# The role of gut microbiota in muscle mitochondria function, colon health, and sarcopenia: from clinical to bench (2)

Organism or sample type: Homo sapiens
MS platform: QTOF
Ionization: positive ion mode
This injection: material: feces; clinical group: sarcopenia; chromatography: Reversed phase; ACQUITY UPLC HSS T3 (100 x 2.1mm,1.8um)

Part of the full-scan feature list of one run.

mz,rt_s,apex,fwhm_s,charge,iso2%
243.054,151,4.9e2,4,-,-
250.144,151,3.8e2,5,-,-
279.170,152,1.0e3,4,-,-
250.108,152,4.7e2,2,-,-
313.176,152,4.4e2,5,-,-
195.064,152,4.3e2,4,-,-
143.070,152,4.2e2,2,-,-
118.086,152,3.7e2,2,-,-
210.113,152,3.7e2,4,-,-
303.135,152,3.2e2,4,-,-
246.113,152,3.1e2,3,-,-
292.154,152,9.9e2,4,-,-
258.112,152,2.5e2,3,-,-
153.091,153,1.0e3,58,-,-
251.139,153,6.6e2,5,-,-
262.986,153,6.1e2,4,-,-
155.107,153,4.0e2,6,-,-
258.018,153,3.8e2,3,-,-
239.089,153,3.6e2,34,-,-
143.019,153,3.0e2,4,-,-
316.187,153,2.8e2,6,-,-
300.192,153,2.8e2,3,-,-
316.154,153,1.3e3,4,1,-
253.105,153,8.1e2,42,-,-
120.081,153,5.8e2,7,-,-
188.164,153,5.6e2,3,-,-
244.118,154,8.9e2,3,-,-
314.207,154,8.9e2,4,-,-
366.129,154,6.4e2,3,-,-
266.101,154,6.1e2,3,-,-
212.102,154,5.5e2,3,-,-
224.128,154,5.4e2,7,-,-
155.070,154,4.3e2,20,-,-
190.050,154,4.0e2,3,-,-
313.154,154,1.1e3,3,-,-
150.128,154,1.0e3,9,-,-
281.149,154,7.9e2,5,-,-
214.122,154,7.2e2,4,-,-
317.120,154,7.2e2,2,-,-
251.090,154,6.2e2,14,-,-
249.073,154,5.2e2,2,-,-
199.095,154,5.1e2,50,-,-
255.122,154,4.4e2,15,-,-
198.114,154,4.0e2,7,-,-
305.151,154,3.0e2,10,-,-
149.060,155,9.6e2,3,-,-
211.096,155,8.9e2,15,-,-
191.070,155,5.4e2,3,-,-
247.028,155,5.1e2,2,-,-
123.044,155,5.0e2,3,-,-
227.090,155,4.5e2,5,-,-
115.012,155,4.3e2,2,-,-
340.024,155,4.2e2,2,-,-
298.111,155,3.8e2,2,-,-
307.132,155,3.1e2,12,-,-
278.102,155,2.5e2,8,-,-
176.107,155,5.3e2,6,-,-
324.146,155,4.6e2,5,-,-
253.154,155,4.5e2,3,-,-
217.155,155,4.2e2,2,-,-
295.116,155,3.9e2,2,-,-
197.080,155,3.9e2,8,-,-
225.111,155,3.1e2,5,-,-
235.144,155,2.5e2,4,-,-
316.223,156,6.2e2,4,-,-
238.107,156,9.0e2,4,-,-
156.102,156,8.8e2,4,-,-
95.049,156,6.8e2,64,-,-
260.091,156,5.1e2,4,-,-
215.090,156,4.1e2,4,-,-
314.180,157,1.2e3,3,-,-
240.123,157,9.2e2,3,-,-
297.154,157,5.7e2,2,-,-
336.145,157,4.0e2,4,-,-
286.145,157,2.5e2,3,-,-
253.068,157,9.4e2,3,-,-
139.039,157,6.9e2,2,-,-
158.118,157,5.6e2,2,-,-
304.121,157,5.1e2,5,-,-
176.989,157,3.8e2,15,-,-
241.106,157,3.6e2,12,-,-
307.127,158,3.4e2,4,-,-
227.127,158,3.3e2,4,-,-
285.144,158,1.1e3,6,-,-
243.170,158,4.3e2,3,-,-
359.226,158,3.0e2,4,-,-
210.112,159,1.1e3,3,-,-
327.191,159,8.7e2,4,-,-
290.140,159,3.8e2,6,-,-
320.196,159,1.0e3,3,-,-
214.109,159,4.3e2,3,-,-
272.128,159,4.0e2,3,-,-
258.112,160,5.9e2,5,-,-
332.010,160,5.7e2,2,-,-
246.080,160,4.3e2,2,-,-
328.133,160,1.0e3,3,-,-
89.060,160,6.8e2,3,-,-
326.232,160,4.1e2,2,-,-
277.126,160,3.5e2,2,-,-
341.171,161,3.4e2,4,-,-
252.159,161,4.2e2,4,-,-
460.276,162,1.2e3,3,-,-
151.075,162,7.6e2,44,-,-
482.257,162,6.2e2,3,-,-
292.119,162,5.2e2,5,-,-
197.079,162,3.6e2,4,-,-
252.085,162,3.0e2,3,-,-
235.095,162,2.7e2,5,-,-
188.164,162,8.4e2,3,-,-
345.213,162,3.1e2,4,-,-
309.179,162,3.0e2,4,-,-
169.086,163,8.5e2,24,-,-
223.142,163,8.3e2,3,-,-
309.155,163,6.7e2,2,-,-
222.172,163,6.4e2,3,-,-
307.130,163,4.0e2,4,-,-
237.160,163,6.0e2,5,-,-
359.228,164,9.1e2,4,-,-
311.106,164,5.4e2,4,-,-
144.102,164,4.8e2,3,-,-
171.101,164,4.3e2,26,-,-
332.218,164,3.7e2,8,-,-
233.128,164,2.8e2,3,-,-
288.123,164,7.0e2,3,-,-
179.070,164,5.3e2,3,-,-
340.147,164,4.5e2,3,-,-
56.966,164,2.7e2,7,-,-
481.224,165,4.7e2,5,-,-
91.015,165,3.4e2,13,-,-
264.134,165,1.1e3,4,-,-
152.034,165,4.1e2,2,-,-
229.105,165,3.2e2,3,-,-
237.075,165,3.2e2,3,-,-
123.081,165,2.9e2,10,-,-
178.068,165,2.8e2,4,-,-
234.148,166,6.4e2,3,-,-
120.080,166,6.0e2,5,-,-
230.117,166,5.5e2,9,-,-
220.107,166,5.3e2,2,-,-
180.102,166,5.1e2,3,-,-
358.270,166,4.8e2,3,-,-
188.071,166,4.2e2,7,-,-
223.094,166,3.8e2,5,-,-
85.029,166,2.8e2,8,-,-
169.096,166,1.2e3,2,-,-
237.111,166,4.6e2,49,-,-
123.044,166,4.4e2,3,-,-
184.096,166,3.5e2,2,-,-
251.175,167,5.5e2,4,-,-
267.169,167,3.8e2,8,-,-
156.978,167,3.1e2,10,-,-
251.089,167,7.6e2,10,-,-
198.100,167,3.9e2,2,-,-
137.060,167,3.8e2,29,-,-
392.069,168,7.7e2,3,-,-
301.119,168,6.4e2,6,-,-
193.084,168,6.1e2,29,-,-
300.146,168,5.4e2,6,-,-
211.096,168,8.1e2,29,-,-
156.102,168,7.9e2,11,-,-
285.181,168,3.5e2,3,-,-
201.070,169,9.9e2,3,-,-
318.201,169,5.5e2,3,-,-
345.212,169,4.8e2,2,-,-
290.140,169,4.3e2,4,-,-
155.107,169,3.6e2,12,-,-
136.062,169,9.4e2,4,-,-
141.091,169,5.8e2,48,-,-
97.065,169,4.9e2,39,-,-
258.112,169,3.0e2,4,-,-
182.081,170,7.9e2,3,-,-
195.101,170,7.5e2,33,-,-
197.118,170,7.3e2,37,-,-
174.113,170,6.5e2,18,-,-
488.270,170,4.5e2,2,-,-
159.993,170,3.8e2,56,-,-
350.162,170,3.4e2,2,-,-
233.128,170,8.7e2,3,-,-
229.099,170,5.1e2,5,-,-
256.191,170,4.6e2,4,-,-
290.104,170,4.0e2,7,-,-
146.060,170,3.9e2,4,-,-
335.163,170,2.6e2,3,-,-
227.082,171,6.7e2,4,-,-
255.121,171,5.2e2,27,-,-
226.108,171,4.1e2,4,-,-
243.121,171,3.6e2,8,-,-
111.080,171,3.2e2,6,-,-
363.162,171,1.2e3,2,-,-
358.207,171,1.0e3,2,-,-
302.207,171,5.9e2,7,-,-
295.115,171,5.8e2,8,-,-
246.169,171,5.6e2,5,-,-
315.135,171,5.1e2,11,-,-
239.134,171,4.8e2,11,-,-
247.108,171,3.9e2,3,-,-
272.128,171,3.2e2,6,-,-
288.190,172,4.7e2,5,-,-
94.041,172,3.8e2,19,-,-
196.133,172,3.1e2,3,-,-
